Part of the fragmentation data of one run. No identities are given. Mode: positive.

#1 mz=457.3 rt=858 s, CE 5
59.3 73
62.6 55
71.8 66
75.4 100
82.1 67
95.2 59
129.6 84
172.3 90
209.3 57
250.7 78
257.2 59
273.1 74
298.8 54
306.0 59
324.2 57
349.3 76
380.1 55
382.4 68
384.3 63
415.4 61
419.8 54
451.9 56

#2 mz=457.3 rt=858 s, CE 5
51.5 37
52.2 33
65.6 61
139.1 80
143.2 49
143.7 57
146.4 41
172.0 31
243.3 59
273.1 33
273.1 100
292.0 45
303.8 96
364.4 43
369.6 35
376.7 63
407.3 51
413.2 55
419.4 41
442.9 59
446.5 47
457.3 57

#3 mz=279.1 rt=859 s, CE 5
51.9 4
73.0 11
100.9 11
106.0 13
125.0 4
133.3 7
167.3 5
176.8 6
189.6 6
191.6 6
201.0 24
201.1 5
201.3 9
203.6 5
204.4 12
209.6 7
254.5 5
256.3 7
262.8 5
265.0 4
268.1 5
279.1 100

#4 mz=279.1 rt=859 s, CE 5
88.7 4
108.1 7
109.1 5
110.6 3
127.2 10
139.1 3
140.0 3
148.1 3
160.2 7
171.0 7
176.1 2
201.0 24
202.0 3
205.0 3
224.6 2
229.2 3
262.2 4
264.8 3
274.0 2
279.1 100
279.1 4
279.4 6

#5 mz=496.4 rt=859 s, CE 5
51.0 57
65.4 60
88.5 67
105.0 90
105.9 58
107.0 74
124.5 76
129.7 99
138.3 60
141.6 56
144.9 69
148.4 65
180.0 53
180.3 69
188.0 74
190.2 57
191.7 57
226.4 65
267.5 81
338.0 56
425.2 74
433.2 100

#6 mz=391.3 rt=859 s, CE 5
59.3 71
60.8 22
67.2 30
72.2 34
89.2 28
111.5 59
122.6 34
141.7 45
150.3 22
176.0 32
187.1 59
195.1 26
198.2 33
220.4 100
247.1 24
250.9 59
280.7 60
288.2 45
305.2 25
309.2 22
335.3 28
376.2 25

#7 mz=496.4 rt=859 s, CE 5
77.0 57
90.2 17
151.0 30
174.6 19
198.5 15
205.8 16
217.8 32
229.7 21
240.0 16
250.5 36
278.9 20
284.2 23
311.3 30
328.0 22
336.9 24
363.6 30
376.1 23
406.2 16
462.9 31
465.7 64
480.4 17
496.4 100

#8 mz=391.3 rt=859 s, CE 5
76.4 33
93.0 86
110.5 100
149.0 50
172.5 40
178.7 23
195.1 20
260.6 30
268.8 27
313.9 21
323.1 46
329.3 49
331.7 76
337.3 57
338.2 20
348.0 67
353.2 43
381.6 39
391.3 27
391.3 26
391.4 37

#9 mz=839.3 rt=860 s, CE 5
90.1 32
92.3 39
94.6 35
95.9 49
97.4 48
127.6 51
130.8 42
143.8 45
152.4 32
189.1 35
225.1 44
314.2 74
338.1 36
357.6 36
599.1 42
688.9 36
711.7 33
776.2 42
788.2 42
819.1 34
824.1 44
839.3 100

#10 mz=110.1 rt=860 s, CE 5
53.3 33
69.2 100
77.0 95
83.0 37
93.5 30
97.3 41

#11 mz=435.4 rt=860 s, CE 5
56.5 84
64.3 62
91.2 60
119.3 35
120.7 53
172.9 72
179.3 79
184.4 70
205.9 37
227.2 74
278.1 35
306.5 35
337.2 86
342.2 53
392.3 100
392.4 60
393.3 60
403.7 51
403.8 35
404.8 44
435.1 53
435.2 47

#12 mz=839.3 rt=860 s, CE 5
92.7 17
121.8 19
160.9 33
227.4 28
300.6 24
361.1 41
559.5 23
589.1 19
611.6 45
683.4 45
713.0 27
724.0 25
763.3 57
767.3 31
771.7 52
779.5 25
823.7 23
836.0 30
839.3 100
839.3 64
839.5 22
839.6 23

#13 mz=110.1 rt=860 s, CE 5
55.4 88
55.7 100
61.9 60
66.7 52
110.1 43

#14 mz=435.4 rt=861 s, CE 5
67.3 47
77.4 100
381.2 48
418.8 74
435.2 48
435.4 55

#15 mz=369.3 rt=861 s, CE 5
73.0 16
86.3 14
105.0 17
105.6 16
108.5 20
109.2 14
109.5 19
123.4 38
129.1 20
135.9 18
158.1 14
166.1 18
169.7 18
171.0 17
179.5 22
187.4 20
188.5 21
220.7 23
342.5 16
356.1 17
369.3 16
369.3 100

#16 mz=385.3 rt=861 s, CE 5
55.6 44
56.5 78
67.9 44
114.3 78
133.5 87
150.4 60
168.0 58
168.1 69
184.9 42
188.9 53
262.4 44
267.0 38
308.8 44
324.6 58
325.9 100
341.2 76
355.1 47
370.1 64
385.2 44
385.3 51
385.3 91
385.3 42

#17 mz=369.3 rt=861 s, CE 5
79.5 11
103.8 9
109.1 12
129.1 10
147.6 11
158.3 9
191.7 11
221.8 14
232.4 9
240.6 16
252.0 28
265.0 10
295.9 10
304.8 18
330.9 9
337.3 17
369.1 17
369.2 16
369.3 100

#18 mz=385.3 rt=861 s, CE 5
71.8 15
98.2 18
105.6 32
171.3 28
196.6 52
216.8 22
247.2 18
263.5 16
276.1 22
345.1 23
385.3 100
385.3 26
385.3 32

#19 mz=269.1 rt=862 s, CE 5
51.0 26
65.2 32
68.1 35
82.4 30
97.9 22
102.5 25
109.3 55
124.2 23
155.1 20
155.7 26
159.1 45
188.1 21
195.8 21
222.5 27
238.0 21
238.2 22
241.1 76
242.9 21
244.2 31
257.7 21
269.1 100
269.1 94

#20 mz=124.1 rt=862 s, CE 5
75.8 26
118.7 34
124.1 100

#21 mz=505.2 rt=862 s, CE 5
69.8 34
87.0 20
117.1 32
180.2 20
190.0 13
194.4 13
196.0 18
213.8 10
249.2 15
258.9 10
302.5 10
313.7 13
326.3 20
361.3 33
369.8 23
377.1 13
404.3 12
497.3 10
501.7 37
505.2 100
505.3 11

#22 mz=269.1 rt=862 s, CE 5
55.7 7
79.5 14
93.8 7
142.2 7
159.0 7
191.1 15
210.2 7
213.0 14
214.0 10
228.0 6
230.1 7
237.2 7
239.1 20
240.1 8
241.1 28
245.7 12
257.1 8
269.0 13
269.1 14
269.1 100
269.1 10
269.3 8

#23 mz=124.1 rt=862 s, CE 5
57.0 37
68.4 16
72.8 16
78.0 15
83.1 20
96.2 33
98.1 30
124.1 100

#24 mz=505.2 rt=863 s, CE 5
51.6 54
75.5 41
238.1 50
259.2 100
281.1 29
311.2 45
351.4 27
371.5 27
407.1 32
439.0 55
491.3 39
505.2 32

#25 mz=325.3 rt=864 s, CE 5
56.3 41
58.0 42
67.5 79
71.4 72
87.3 52
97.5 46
99.3 39
102.7 39
116.3 58
119.3 100
139.4 38
156.8 36
201.2 45
211.5 42
233.3 45
243.0 43
249.0 38
295.5 43
299.5 40
313.3 41
319.6 41
325.3 62

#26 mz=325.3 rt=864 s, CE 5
53.1 19
58.1 21
104.4 28
109.4 26
121.8 18
130.8 17
131.1 17
148.5 30
176.3 22
210.1 22
223.1 19
229.1 26
264.0 21
265.1 26
277.4 38
314.8 22
322.8 34
325.2 100
325.3 53
325.3 73
325.3 27
325.4 28

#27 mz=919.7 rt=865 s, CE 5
57.4 33
60.7 31
106.8 34
124.3 35
157.0 34
199.6 31
225.7 35
234.1 34
295.9 39
338.1 43
391.9 43
407.0 35
458.9 56
577.0 34
701.5 39
732.6 41
742.9 38
769.2 42
869.0 38
904.7 34
919.7 70
919.9 100

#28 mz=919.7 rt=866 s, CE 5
276.9 16
357.1 16
459.4 29
630.8 14
760.2 23
901.7 23
919.7 100

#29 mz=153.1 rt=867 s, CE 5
50.4 23
50.9 56
53.6 23
59.6 38
61.6 23
63.5 24
66.8 36
68.7 35
70.8 23
72.2 24
93.1 25
95.2 27
97.1 24
103.9 22
126.5 23
128.4 32
135.8 35
136.2 23
138.1 32
153.1 100
153.1 52
153.2 29

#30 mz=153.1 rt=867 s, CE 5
50.9 100
82.0 19
96.1 26
107.0 18
111.1 21
112.1 24
137.1 22
153.1 18
153.1 67

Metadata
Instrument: Waters SYNAPT G2-S
